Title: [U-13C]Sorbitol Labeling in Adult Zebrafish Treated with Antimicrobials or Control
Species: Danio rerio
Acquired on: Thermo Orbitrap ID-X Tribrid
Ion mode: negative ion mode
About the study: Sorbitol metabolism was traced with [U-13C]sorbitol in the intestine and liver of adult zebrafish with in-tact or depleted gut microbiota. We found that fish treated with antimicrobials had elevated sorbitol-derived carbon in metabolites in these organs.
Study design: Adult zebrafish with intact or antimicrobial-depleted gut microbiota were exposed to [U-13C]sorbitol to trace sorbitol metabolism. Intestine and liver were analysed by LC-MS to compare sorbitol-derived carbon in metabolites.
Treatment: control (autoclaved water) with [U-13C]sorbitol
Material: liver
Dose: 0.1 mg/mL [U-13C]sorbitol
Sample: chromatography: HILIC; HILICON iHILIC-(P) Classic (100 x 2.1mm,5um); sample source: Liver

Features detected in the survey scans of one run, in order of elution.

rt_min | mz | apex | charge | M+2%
3.63 | 303.083 | 3.4e3 | - | -
3.64 | 68.996 | 3.8e4 | - | -
3.64 | 144.012 | 4.5e3 | - | -
3.64 | 114.019 | 3.0e3 | - | -
3.65 | 151.043 | 5.3e3 | - | -
3.65 | 99.006 | 3.2e3 | - | -
3.66 | 134.895 | 5.5e4 | - | -
3.66 | 136.892 | 9.1e3 | - | -
3.66 | 279.038 | 3.6e3 | - | -
3.67 | 306.058 | 1.3e4 | 1 | -
3.67 | 243.062 | 1.1e4 | 1 | -
3.67 | 75.009 | 5.8e3 | - | -
3.67 | 208.985 | 4.9e3 | - | -
3.67 | 142.998 | 3.0e3 | - | -
3.68 | 118.993 | 1.3e4 | - | -
3.68 | 75.009 | 7.0e3 | - | -
3.69 | 100.022 | 3.2e3 | - | -
3.69 | 173.423 | 3.2e3 | - | -
3.70 | 122.025 | 6.3e3 | - | -
3.70 | 135.895 | 3.9e3 | - | -
3.70 | 185.009 | 3.1e3 | - | -
3.71 | 99.009 | 1.3e4 | - | -
3.71 | 147.030 | 4.4e3 | - | -
3.71 | 102.056 | 3.2e3 | - | -
3.73 | 73.030 | 5.8e4 | - | -
3.73 | 112.999 | 9.0e3 | - | -
3.74 | 131.071 | 1.1e4 | - | -
3.74 | 114.936 | 8.7e3 | - | -
3.74 | 134.865 | 3.6e3 | - | -
3.74 | 166.054 | 3.4e3 | - | -
3.75 | 87.009 | 6.1e4 | 1 | -
3.75 | 120.038 | 2.3e4 | - | -
3.76 | 142.998 | 2.8e3 | - | -
3.77 | 146.968 | 3.7e3 | - | -
3.77 | 82.041 | 3.0e3 | - | -
3.78 | 121.039 | 4.0e3 | - | -
3.78 | 78.959 | 3.2e3 | - | -
3.80 | 156.991 | 1.6e4 | - | -
3.81 | 162.982 | 4.1e4 | - | -
3.81 | 99.009 | 9.6e3 | - | -
3.81 | 146.969 | 2.9e3 | - | -
3.82 | 143.021 | 2.9e3 | - | -
3.83 | 141.020 | 6.8e3 | - | -
3.84 | 220.009 | 3.9e3 | - | -
3.84 | 157.050 | 3.3e3 | - | -
3.85 | 92.025 | 1.0e4 | - | -
3.86 | 101.025 | 1.1e5 | - | -
3.87 | 99.009 | 1.3e4 | - | -
3.88 | 136.028 | 4.3e3 | - | -
3.88 | 231.943 | 3.2e3 | - | -
3.88 | 102.056 | 3.2e3 | - | -
3.89 | 217.034 | 4.4e3 | - | -
3.89 | 121.944 | 2.9e3 | - | -
3.90 | 173.082 | 3.6e4 | 1 | -
3.91 | 195.033 | 1.4e4 | 1 | -
3.92 | 151.043 | 5.1e3 | - | -
3.92 | 75.009 | 3.1e3 | - | -
3.93 | 357.102 | 2.9e4 | 1 | 4
3.93 | 114.936 | 9.5e3 | - | -
3.93 | 76.970 | 3.1e3 | - | -
3.95 | 147.030 | 3.3e3 | - | -
3.96 | 253.093 | 1.4e4 | 1 | -
3.96 | 156.998 | 4.2e3 | - | -
3.96 | 171.114 | 3.7e3 | - | -
3.97 | 131.035 | 9.1e3 | - | -
4.00 | 141.020 | 9.3e3 | - | -
4.00 | 114.936 | 8.5e3 | - | -
4.01 | 227.999 | 2.9e3 | - | -
4.04 | 136.892 | 3.4e3 | - | -
4.05 | 101.027 | 8.6e3 | - | -
4.05 | 137.058 | 3.5e3 | - | -
4.05 | 220.065 | 3.3e3 | - | -
4.05 | 173.424 | 2.9e3 | - | -
4.06 | 99.009 | 2.1e4 | - | -
4.07 | 102.028 | 5.4e4 | 1 | -
4.07 | 129.019 | 2.2e4 | - | -
4.08 | 71.014 | 4.6e4 | - | -
4.09 | 139.038 | 1.8e4 | 1 | -
4.10 | 76.970 | 1.5e4 | - | -
4.12 | 142.998 | 3.0e3 | - | -
4.12 | 117.020 | 2.9e3 | - | -
4.14 | 226.997 | 8.0e4 | - | -
4.14 | 114.936 | 9.5e3 | - | -
4.14 | 163.061 | 3.7e3 | - | -
4.15 | 99.009 | 2.0e4 | - | -
4.15 | 228.993 | 1.6e4 | - | -
4.16 | 151.043 | 4.6e3 | - | -
4.16 | 305.012 | 3.5e3 | - | -
4.17 | 119.948 | 3.2e3 | - | -
4.19 | 151.043 | 4.9e3 | - | -
4.19 | 135.031 | 3.3e3 | - | -
4.21 | 126.905 | 4.8e3 | - | -
4.22 | 116.072 | 8.6e3 | - | -
4.24 | 73.030 | 3.9e4 | - | -
4.24 | 141.019 | 8.6e3 | - | -
4.24 | 88.004 | 4.2e3 | - | -
4.24 | 155.005 | 2.9e3 | - | -
4.26 | 103.040 | 1.1e5 | - | -
4.26 | 124.984 | 4.7e4 | - | -
4.26 | 114.936 | 1.1e4 | - | -
4.26 | 316.921 | 5.8e3 | - | -
4.26 | 343.086 | 5.5e3 | - | -
4.26 | 258.044 | 3.8e3 | - | -
4.27 | 147.030 | 3.3e3 | - | -
4.27 | 174.957 | 2.9e3 | - | -
4.28 | 128.035 | 1.1e4 | - | -
4.28 | 148.970 | 2.9e3 | - | -
4.30 | 121.031 | 3.8e3 | - | -
4.31 | 162.940 | 8.2e3 | - | -
4.31 | 273.076 | 5.4e3 | - | -
4.31 | 243.899 | 3.7e3 | - | -
4.32 | 209.949 | 5.2e4 | - | -
4.32 | 143.991 | 1.2e4 | - | -
4.32 | 254.008 | 3.0e3 | - | -
4.33 | 124.984 | 6.9e4 | - | -
4.33 | 161.913 | 1.5e4 | - | -
4.33 | 225.926 | 9.5e3 | - | -
4.33 | 174.956 | 4.3e3 | - | -
4.33 | 210.949 | 3.8e3 | - | -
4.34 | 162.982 | 3.4e4 | - | -
4.34 | 255.019 | 1.6e4 | 1 | -
4.34 | 231.943 | 1.5e4 | - | -
4.34 | 281.099 | 8.7e3 | - | -
4.34 | 173.423 | 3.0e3 | - | -
4.35 | 120.038 | 2.4e4 | - | -
4.35 | 211.946 | 3.5e3 | - | -
4.36 | 114.936 | 9.9e3 | - | -
4.36 | 146.969 | 8.5e3 | 1 | -
4.37 | 236.005 | 7.2e4 | 1 | -
4.37 | 141.020 | 8.0e3 | - | -
4.39 | 134.895 | 1.6e4 | - | -
4.39 | 217.119 | 3.1e3 | - | -
4.40 | 166.018 | 1.1e4 | - | -
4.42 | 99.009 | 1.0e4 | - | -
4.43 | 125.900 | 1.1e4 | - | -
4.44 | 253.031 | 6.4e3 | - | -
4.44 | 151.044 | 3.3e3 | - | -
4.45 | 106.041 | 3.1e3 | - | -
4.46 | 121.039 | 3.6e3 | - | -
4.47 | 103.042 | 2.6e4 | - | -
4.49 | 132.868 | 3.6e3 | - | -
4.50 | 143.035 | 4.0e3 | - | -
4.51 | 185.043 | 8.0e3 | - | -
4.51 | 119.947 | 4.1e3 | - | -
4.52 | 169.099 | 3.2e3 | - | -
4.52 | 201.025 | 3.1e3 | - | -
4.53 | 103.042 | 1.4e4 | - | -
4.53 | 101.061 | 5.5e3 | - | -
4.53 | 130.051 | 3.3e3 | - | -
4.54 | 99.009 | 1.9e4 | - | -
4.54 | 228.993 | 7.3e3 | - | -
4.54 | 142.998 | 3.2e3 | - | -
4.54 | 103.043 | 3.1e3 | - | -
4.55 | 111.009 | 8.9e3 | - | -
4.56 | 179.067 | 6.2e3 | - | -
4.56 | 190.035 | 4.0e3 | - | -
4.57 | 182.989 | 1.1e5 | - | -
4.57 | 162.982 | 3.4e4 | - | -
4.57 | 226.996 | 3.3e4 | - | -
4.59 | 94.981 | 2.6e4 | - | -
4.60 | 214.021 | 1.5e4 | 1 | -
4.61 | 96.970 | 7.5e3 | - | -
4.62 | 157.123 | 2.3e4 | - | -
4.62 | 88.040 | 7.1e3 | - | -
4.62 | 219.106 | 4.0e3 | 1 | -
4.62 | 263.024 | 3.5e3 | - | -
4.63 | 208.985 | 3.6e3 | - | -
4.63 | 82.041 | 3.0e3 | - | -
4.64 | 218.104 | 7.2e4 | 1 | 1
4.64 | 118.993 | 7.5e3 | - | -
4.64 | 135.030 | 3.6e3 | - | -
4.65 | 147.030 | 8.3e3 | - | -
4.66 | 99.045 | 8.4e3 | - | -
4.66 | 263.023 | 5.0e3 | - | -
4.66 | 154.045 | 3.5e3 | - | -
4.67 | 143.035 | 8.0e4 | - | -
4.67 | 180.030 | 8.8e3 | 1 | -
4.67 | 116.072 | 6.4e3 | - | -
4.67 | 173.009 | 6.4e3 | 1 | -
4.67 | 178.072 | 5.3e3 | - | -
4.67 | 133.050 | 4.9e3 | - | -
4.67 | 178.097 | 4.8e3 | - | -
4.68 | 165.019 | 3.4e4 | 1 | -
4.69 | 102.056 | 7.5e4 | 1 | -
4.69 | 152.048 | 1.2e4 | 1 | -
4.69 | 162.077 | 3.8e3 | - | -
4.69 | 96.970 | 3.5e3 | - | -
4.70 | 143.035 | 8.0e4 | 1 | -
4.70 | 99.009 | 2.2e4 | - | -
4.70 | 71.014 | 3.9e3 | - | -
4.71 | 129.019 | 1.7e4 | - | -
4.71 | 117.056 | 4.9e3 | - | -
4.71 | 210.046 | 4.2e3 | - | -
4.71 | 248.975 | 3.7e3 | - | -
4.73 | 176.097 | 2.1e4 | - | -
4.73 | 142.999 | 3.7e3 | - | -
4.74 | 89.022 | 1.8e4 | - | -
4.74 | 281.052 | 7.5e3 | - | -
4.74 | 210.044 | 6.3e3 | - | -
4.74 | 173.424 | 3.0e3 | - | -
